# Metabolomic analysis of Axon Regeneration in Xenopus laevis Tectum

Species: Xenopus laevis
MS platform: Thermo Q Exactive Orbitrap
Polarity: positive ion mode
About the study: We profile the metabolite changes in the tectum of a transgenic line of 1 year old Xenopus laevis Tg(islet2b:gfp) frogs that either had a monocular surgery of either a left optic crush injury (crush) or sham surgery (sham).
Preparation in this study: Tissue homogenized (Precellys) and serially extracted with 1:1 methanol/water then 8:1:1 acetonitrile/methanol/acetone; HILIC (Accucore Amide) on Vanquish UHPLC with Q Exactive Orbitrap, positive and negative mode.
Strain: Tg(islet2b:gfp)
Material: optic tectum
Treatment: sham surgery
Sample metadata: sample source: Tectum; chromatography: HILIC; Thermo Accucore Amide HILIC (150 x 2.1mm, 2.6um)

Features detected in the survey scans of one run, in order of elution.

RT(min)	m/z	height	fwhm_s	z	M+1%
5.21	222.1696	8.7e5	4	-	-
5.21	80.9484	8.6e5	5	-	-
5.21	106.9508	8.4e5	4	-	-
5.21	332.3303	8.2e5	3	1	20
5.21	298.3098	8.0e5	3	1	22
5.21	217.1043	7.9e5	4	-	-
5.21	176.1642	7.5e5	3	-	-
5.21	323.2243	7.1e5	3	-	-
5.21	114.1279	6.9e5	4	-	-
5.21	91.1137	6.4e5	4	-	-
5.21	172.9795	6.3e5	4	-	-
5.21	195.1225	6.2e5	4	-	-
5.21	96.9222	6.1e5	4	-	-
5.21	313.1979	6.0e5	4	1	15
5.21	760.5838	6.0e5	5	1	47
5.21	255.1562	5.9e5	4	-	-
5.21	95.0244	5.8e5	4	-	-
5.21	137.1185	5.8e5	3	-	-
5.21	279.0928	5.7e5	4	1	13
5.21	158.1538	5.6e5	4	-	-
5.21	215.1251	5.5e5	4	-	-
5.21	182.0857	5.5e5	4	-	-
5.21	251.1849	5.5e5	4	-	-
5.21	120.1020	5.4e5	4	-	-
5.21	182.1901	5.3e5	4	1	18
5.21	242.9250	5.1e5	4	-	-
5.21	318.2916	5.0e5	4	1	22
5.21	196.1442	5.0e5	4	-	-
5.21	732.5523	4.7e5	5	1	42
5.21	265.1112	4.5e5	4	1	15
5.21	233.0782	4.5e5	3	-	-
5.21	240.9667	4.2e5	4	-	-
5.21	86.0969	4.1e5	4	-	-
5.21	134.1174	4.1e5	3	-	-
5.21	243.1828	4.1e5	4	-	-
5.21	208.1176	4.0e5	4	-	-
5.21	174.9377	4.0e5	4	-	-
5.21	278.0665	4.0e5	4	2	54
5.21	96.0641	4.0e5	5	-	-
5.21	207.2063	3.9e5	3	-	-
5.21	196.0036	3.8e5	4	-	-
5.21	122.0965	3.7e5	4	-	-
5.21	148.1330	3.6e5	3	-	-
5.21	79.9900	3.6e5	4	-	-
5.21	301.2843	3.5e5	4	1	17
5.21	300.3255	3.5e5	3	1	17
5.21	141.1020	3.3e5	4	-	-
5.21	216.9224	3.1e5	4	-	-
5.21	188.9534	3.0e5	4	-	-
5.21	233.1744	2.9e5	4	-	-
5.21	232.8962	2.9e5	4	-	-
5.21	130.0974	2.8e5	3	-	-
5.21	144.1017	2.7e5	4	-	-
5.21	88.1126	2.7e5	4	-	-
5.21	308.2423	2.7e5	4	-	-
5.21	133.0760	2.5e5	4	-	-
5.21	240.1801	2.4e5	4	-	-
5.21	256.9405	2.3e5	4	-	-
5.21	98.9192	2.3e5	5	-	-
5.21	150.0581	2.2e5	4	-	-
5.21	360.3616	2.2e5	3	-	-
5.21	134.0811	2.1e5	4	-	-
5.21	84.0813	2.1e5	4	-	-
5.21	146.1174	2.1e5	4	-	-
5.21	329.3154	2.1e5	5	-	-
5.21	124.0870	2.0e5	4	-	-
5.21	203.1750	2.0e5	6	-	-
5.21	261.1304	2.0e5	5	-	-
5.21	289.1404	2.0e5	4	-	-
5.21	148.1136	2.0e5	3	-	-
5.21	136.1119	2.0e5	4	-	-
5.21	157.0970	1.9e5	4	-	-
5.21	277.1043	1.9e5	4	-	-
5.21	169.1333	1.9e5	4	-	-
5.21	192.1227	1.9e5	4	-	-
5.21	200.0228	1.9e5	10	-	-
5.21	167.1541	1.9e5	5	-	-
5.21	181.0281	1.9e5	3	-	-
5.21	178.1223	1.8e5	4	-	-
5.21	120.9662	1.8e5	5	-	-
5.21	806.5679	1.8e5	4	1	58
5.21	137.0457	1.8e5	4	-	-
5.21	205.0791	1.8e5	4	-	-
5.21	75.0940	1.8e5	4	-	-
5.21	238.1282	1.8e5	4	-	-
5.21	122.0812	1.8e5	4	-	-
5.21	321.1303	1.7e5	5	-	-
5.21	127.1230	1.7e5	4	-	-
5.21	553.3125	1.7e5	5	-	-
5.21	156.1129	1.7e5	3	-	-
5.21	136.0616	1.6e5	4	-	-
5.21	112.8958	1.6e5	5	-	-
5.21	124.0757	1.6e5	4	-	-
5.21	144.1381	1.6e5	4	-	-
5.21	782.5668	1.5e5	4	1	42
5.21	331.2084	1.5e5	4	-	-
5.21	258.8989	1.5e5	5	-	-
5.21	156.1381	1.5e5	4	-	-
5.21	199.0008	1.5e5	4	-	-
5.21	173.0782	1.5e5	4	-	-
5.21	296.2426	1.4e5	3	-	-
5.21	190.9116	1.4e5	5	-	-
5.21	131.0814	1.4e5	4	-	-
5.21	496.3384	1.4e5	4	-	-
5.21	114.0916	1.4e5	6	-	-
5.21	243.0987	1.4e5	4	-	-
5.21	365.1564	1.4e5	3	-	-
5.21	139.0863	1.4e5	3	-	-
5.21	193.1332	1.4e5	4	-	-
5.21	270.3149	1.4e5	3	-	-
5.21	155.1177	1.3e5	3	-	-
5.21	182.0810	1.3e5	5	-	-
5.21	597.3388	1.3e5	4	-	-
5.21	305.1566	1.3e5	4	-	-
5.21	164.0916	1.3e5	4	-	-
5.21	329.1717	1.2e5	4	-	-
5.21	176.0655	1.2e5	5	-	-
5.21	131.0637	1.2e5	4	-	-
5.21	758.5682	1.2e5	5	-	-
5.21	198.0595	1.2e5	4	-	-
5.21	453.2089	1.2e5	5	-	-
5.21	164.9090	1.2e5	6	-	-
5.21	182.1285	1.1e5	4	-	-
5.21	230.9380	1.1e5	4	-	-
5.21	409.1824	1.1e5	5	-	-
5.21	248.8700	1.1e5	3	-	-
5.21	103.1314	1.1e5	5	-	-
5.21	228.2683	1.1e5	5	-	-
5.21	136.0967	1.1e5	5	-	-
5.21	310.9122	1.1e5	3	-	-
5.21	188.1642	1.1e5	5	-	-
5.21	337.1455	1.0e5	8	-	-
5.21	224.1752	1.0e5	3	-	-
5.21	641.3648	1.0e5	4	-	-
5.21	80.0500	1.0e5	5	-	-
5.21	127.0865	1.0e5	7	-	-
5.21	203.9951	1.0e5	3	-	-
5.21	126.1277	1.0e5	4	-	-
5.21	79.0297	1.0e5	4	-	-
5.21	194.1285	1.0e5	4	-	-
5.21	746.6044	1.0e5	4	-	-
5.21	336.2736	9.9e4	4	-	-
5.21	522.3546	9.9e4	4	-	-
5.21	128.1434	9.8e4	7	-	-
5.21	494.3230	9.8e4	5	-	-
5.21	148.0966	9.8e4	4	-	-
5.21	186.9951	9.7e4	3	-	-
5.33	104.1051	2.6e5	8	1	8
5.35	138.1217	1.2e6	6	-	-
5.35	166.1069	6.8e5	4	-	-
5.35	232.1148	6.1e5	4	1	9
5.35	87.0920	4.2e5	4	-	-
5.35	104.1090	3.0e5	4	-	-
5.35	121.0161	2.9e5	4	-	-
5.35	215.1248	2.5e5	4	-	-
5.35	242.9246	2.3e5	4	-	-
5.35	217.1040	2.3e5	8	1	10
5.35	125.1071	1.8e5	4	-	-
5.35	179.1480	1.4e5	4	-	-
5.35	173.0293	1.2e5	4	-	-
5.35	104.1046	1.2e5	9	1	16
5.39	74.0970	1.2e6	6	1	1
5.40	90.9769	7.6e5	4	-	-
5.42	132.0029	1.2e6	4	-	-
5.42	113.1073	1.1e6	4	-	-
5.42	226.9507	1.0e6	8	1	3
5.42	158.9636	5.8e5	8	1	3
5.42	166.1069	5.6e5	5	-	-
5.42	240.9662	5.0e5	8	1	4
5.42	75.1002	4.1e5	4	-	-
5.42	87.0920	3.9e5	4	-	-
5.42	273.1662	3.7e5	4	1	18
5.42	172.9792	3.7e5	8	1	4
5.42	121.0161	3.6e5	4	-	-
5.42	102.1279	3.3e5	4	1	9
5.42	146.0184	3.1e5	4	1	5
5.42	199.9899	3.1e5	4	-	-
5.42	255.1557	3.0e5	4	1	17
5.42	203.2224	2.9e5	4	1	14
5.42	111.0917	2.3e5	4	-	-
5.42	308.9534	2.3e5	7	1	9
5.42	81.9882	2.0e5	4	-	-
5.42	116.0705	1.8e5	4	-	-
5.42	294.9379	1.8e5	8	1	6
5.42	313.1972	1.7e5	4	1	21
5.42	214.0055	1.7e5	4	-	-
5.42	82.0530	1.5e5	4	-	-
5.42	122.0810	1.4e5	8	-	-
5.42	376.9406	1.4e5	4	-	-
5.42	118.0862	1.3e5	4	-	-
5.42	97.0762	1.3e5	4	-	-
5.42	88.0760	1.3e5	4	-	-
5.42	216.9220	1.3e5	8	-	-
5.42	106.0394	1.2e5	4	-	-
5.42	318.2911	1.1e5	4	-	-
5.42	173.0292	1.1e5	4	-	-
5.42	115.1229	1.0e5	3	-	-
5.42	322.9690	9.9e4	4	-	-
5.42	146.0684	9.6e4	4	-	-
5.61	158.9636	1.9e5	4	-	-
5.61	203.2225	1.1e5	6	-	-
5.63	284.3302	8.3e5	7	1	19
5.63	90.9769	1.2e5	5	-	-
5.66	132.0029	2.2e5	3	-	-
5.70	74.0970	5.0e5	6	-	-
5.77	74.0969	8.3e5	4	-	-
5.77	83.0608	1.4e5	4	-	-
5.77	158.9636	1.1e5	5	-	-
6.01	104.1071	7.7e5	7	1	8
6.03	104.1071	1.2e6	6	1	5
6.03	105.0424	4.6e5	9	-	-
6.12	104.1071	5.9e5	8	-	-
6.21	104.1071	7.7e5	5	-	-
6.34	284.3302	2.9e5	5	1	19
6.38	104.1071	7.0e5	6	-	-
6.55	74.0969	1.3e5	7	-	-
6.57	104.1071	5.9e5	5	1	0
6.61	284.3301	2.0e5	7	1	21
6.73	104.1071	7.2e5	8	1	6
6.73	284.3302	3.1e5	4	1	21
6.73	105.0424	1.6e5	4	1	3
6.85	104.1071	5.2e5	7	1	4
6.90	284.3302	3.7e5	4	-	-
6.96	74.0969	1.2e5	3	1	5
6.99	284.3302	3.0e5	5	1	21
7.15	104.1071	1.0e6	7	1	3
7.18	284.3302	4.0e5	4	1	21
7.32	104.1071	1.1e6	7	-	-
7.34	74.0969	1.1e5	4	1	9
7.36	104.1071	1.3e6	5	1	0
7.36	105.0424	7.1e5	6	1	6
7.37	102.0915	1.2e5	7	1	5
7.37	105.1105	1.1e5	10	-	-
7.44	74.0969	2.6e5	4	-	-
7.44	83.0608	1.2e5	5	-	-
7.46	284.3302	2.7e5	9	1	21
7.55	105.0424	1.9e5	3	-	-
7.57	284.3302	2.7e5	4	1	19
7.62	104.1071	8.1e5	4	1	5
7.92	284.3303	3.3e5	4	1	21
7.92	83.0608	1.1e5	4	-	-
7.92	79.9902	9.9e4	4	-	-
8.04	284.3302	2.9e5	5	1	19
8.07	104.1071	6.8e5	7	1	1
8.07	105.0424	1.7e5	4	-	-
8.14	104.1071	5.0e5	6	-	-
8.14	284.3303	2.1e5	4	1	20
8.26	104.1071	1.0e6	7	1	8
8.26	105.0424	4.2e5	4	1	7
8.26	284.3302	2.7e5	5	1	21
8.28	113.1073	1.1e5	5	1	7
8.30	74.0969	1.9e5	4	1	5
8.30	102.0915	1.4e5	5	1	5
8.37	104.1071	3.0e5	4	-	-
8.37	105.0424	1.9e5	3	-	-
8.51	74.0969	2.6e5	3	1	5
8.51	83.0608	1.2e5	4	1	4
8.51	113.1074	1.1e5	15	1	6
8.51	86.0968	1.0e5	4	1	5
8.53	79.9902	1.4e5	5	-	-
8.56	105.0424	1.5e5	6	-	-
8.60	104.1071	4.4e5	4	-	-
8.65	104.1071	9.0e5	8	1	7
8.65	284.3303	2.2e5	13	1	19
8.70	74.0969	1.6e5	5	1	5
8.70	102.0915	1.2e5	3	-	-
8.75	104.1071	6.5e5	4	1	7
8.98	105.0424	1.2e5	5	-	-
9.01	104.1071	1.1e5	4	-	-
9.05	104.1071	3.8e5	8	-	-
9.10	284.3302	1.3e5	6	1	20
9.10	113.1073	1.0e5	4	1	6
9.17	105.0424	7.3e5	4	1	4
9.17	74.0969	1.9e5	4	1	5
9.17	102.0915	1.3e5	4	-	-
9.17	83.0608	1.1e5	4	1	5
9.22	104.1071	3.5e5	3	-	-
9.33	105.0424	2.8e5	4	1	4
9.42	104.1071	1.1e6	5	1	5
9.42	284.3303	9.7e4	4	1	22
9.49	105.0424	4.8e5	4	-	-
9.59	104.1071	2.0e5	6	-	-
9.66	102.0915	1.1e5	3	1	7
9.66	83.0608	1.0e5	3	-	-
9.68	284.3302	1.4e5	8	1	21
9.68	113.1073	1.0e5	8	-	-
9.75	284.3302	1.6e5	4	1	21
9.75	113.1073	1.1e5	4	-	-
9.75	208.0388	1.0e5	4	1	7
9.82	284.3302	1.4e5	3	1	21
9.82	113.1073	1.4e5	3	-	-
9.90	74.0969	1.2e5	5	-	-
9.90	102.0915	1.1e5	4	-	-
9.96	284.3302	1.5e5	5	1	21
9.96	113.1073	1.3e5	4	1	8
10.06	104.1071	3.2e5	4	1	5
10.06	105.0425	2.3e5	4	1	3
10.06	284.3303	1.2e5	4	1	19
10.06	208.0388	1.1e5	4	-	-
10.06	113.1074	9.7e4	4	-	-
10.22	104.1071	7.9e5	4	1	5
10.22	102.0915	1.7e5	4	-	-
10.22	83.0608	1.3e5	4	-	-
10.22	113.1074	1.2e5	4	1	7
10.22	284.3302	1.2e5	4	1	21
10.36	208.0388	1.3e5	5	-	-
10.36	284.3303	1.3e5	4	1	19
10.36	102.0915	1.1e5	4	-	-
10.36	74.0969	1.0e5	4	1	5
10.57	74.0969	1.0e5	4	1	5
10.60	284.3302	1.6e5	4	1	20
10.60	208.0388	1.4e5	4	1	9
10.60	102.0915	1.3e5	6	1	6
10.72	113.1073	2.0e5	5	1	5
10.72	83.0608	1.8e5	4	-	-
10.72	284.3302	1.5e5	6	1	20
10.72	273.1663	1.2e5	8	1	14
10.72	79.9902	1.0e5	4	-	-
10.86	113.1073	1.2e5	6	1	8
10.86	284.3302	1.2e5	5	1	20
10.93	284.3302	1.4e5	4	1	18
10.93	105.0424	1.4e5	8	-	-
10.93	113.1073	1.3e5	4	1	7
10.99	74.0969	1.5e5	4	1	4
10.99	102.0915	1.3e5	4	-	-
11.14	83.0608	1.8e5	4	-	-
11.14	284.3303	1.5e5	4	1	17
11.14	208.0388	1.1e5	5	-	-
11.14	79.9902	1.0e5	4	-	-
11.14	86.0968	1.0e5	4	-	-
11.47	104.1071	1.2e5	5	-	-
11.49	113.1073	1.9e5	5	-	-
11.53	74.0969	2.0e5	5	-	-
11.53	102.0915	1.8e5	4	-	-
11.58	113.1074	2.6e5	6	1	11
11.60	284.3302	3.2e5	5	1	21
11.60	83.0608	2.8e5	4	1	4
11.60	79.9902	1.7e5	4	-	-
11.60	86.0968	1.4e5	4	1	4
11.60	273.1663	1.4e5	5	1	13
11.60	111.0917	1.2e5	5	1	6
11.63	104.1071	3.3e5	8	-	-
11.72	113.1073	1.5e5	8	-	-
11.75	104.1071	2.2e5	4	-	-
11.79	284.3303	6.7e5	5	1	20
11.79	113.1074	4.1e5	3	1	7
11.79	102.0915	3.1e5	4	1	8
11.79	273.1663	1.9e5	5	1	13
11.79	83.0608	1.7e5	4	1	8
11.79	313.1975	1.3e5	5	1	20
11.79	208.0388	1.1e5	4	1	7
11.79	144.9818	1.1e5	6	-	-
11.82	74.0969	6.7e5	6	1	5
11.82	86.0968	1.7e5	5	1	4
11.93	105.0425	1.0e6	5	-	-
11.93	102.0915	4.6e5	4	1	6
11.93	113.1074	2.5e5	5	-	-
11.93	83.0608	2.5e5	5	-	-
11.93	86.0968	1.7e5	5	-	-
11.95	74.0969	2.0e5	6	-	-
11.96	104.1071	9.6e5	4	1	11
12.02	284.3302	9.0e5	7	1	20
12.02	105.1105	2.0e5	7	-	-
12.02	167.1538	1.8e5	12	1	10
12.02	111.0917	1.3e5	7	1	6
12.02	95.0607	9.8e4	4	-	-
12.07	113.1074	4.6e5	7	1	7
12.07	79.9901	2.5e5	4	-	-
12.07	273.1663	1.9e5	7	1	11
12.22	86.0968	1.0e6	3	1	4
12.22	83.0608	8.1e5	3	1	3
12.22	113.1073	7.6e5	4	1	6
12.22	105.1105	4.6e5	3	-	-
12.22	79.9902	4.1e5	3	-	-
12.22	273.1663	3.1e5	3	1	14
12.22	111.0917	2.2e5	3	1	7
12.22	88.1124	2.1e5	3	-	-
12.22	332.3300	2.1e5	4	1	23
12.22	298.3095	1.9e5	4	1	19
12.22	304.2989	1.8e5	4	1	22
12.22	313.1975	1.7e5	3	1	15
12.22	256.2990	1.7e5	4	1	16
12.22	95.0607	1.5e5	3	-	-
12.22	255.1558	1.4e5	3	-	-
12.22	203.1749	1.4e5	4	1	9
12.22	282.3146	1.3e5	4	1	17
12.22	106.0458	1.2e5	3	-	-
12.22	75.1003	1.2e5	3	-	-
12.22	97.0763	1.2e5	3	-	-
12.22	217.1041	1.1e5	3	1	11
12.22	100.1123	1.0e5	4	1	11
12.26	74.0969	2.3e5	4	-	-
12.35	105.0425	6.7e5	4	1	4
12.35	113.1074	4.6e5	4	1	8
12.35	83.0608	3.3e5	4	1	4
12.35	332.3302	2.6e5	4	1	21
12.35	273.1665	2.3e5	4	1	15
12.35	167.1539	2.2e5	4	1	11
12.35	304.2991	2.1e5	4	1	23
12.35	298.3097	2.0e5	4	1	22
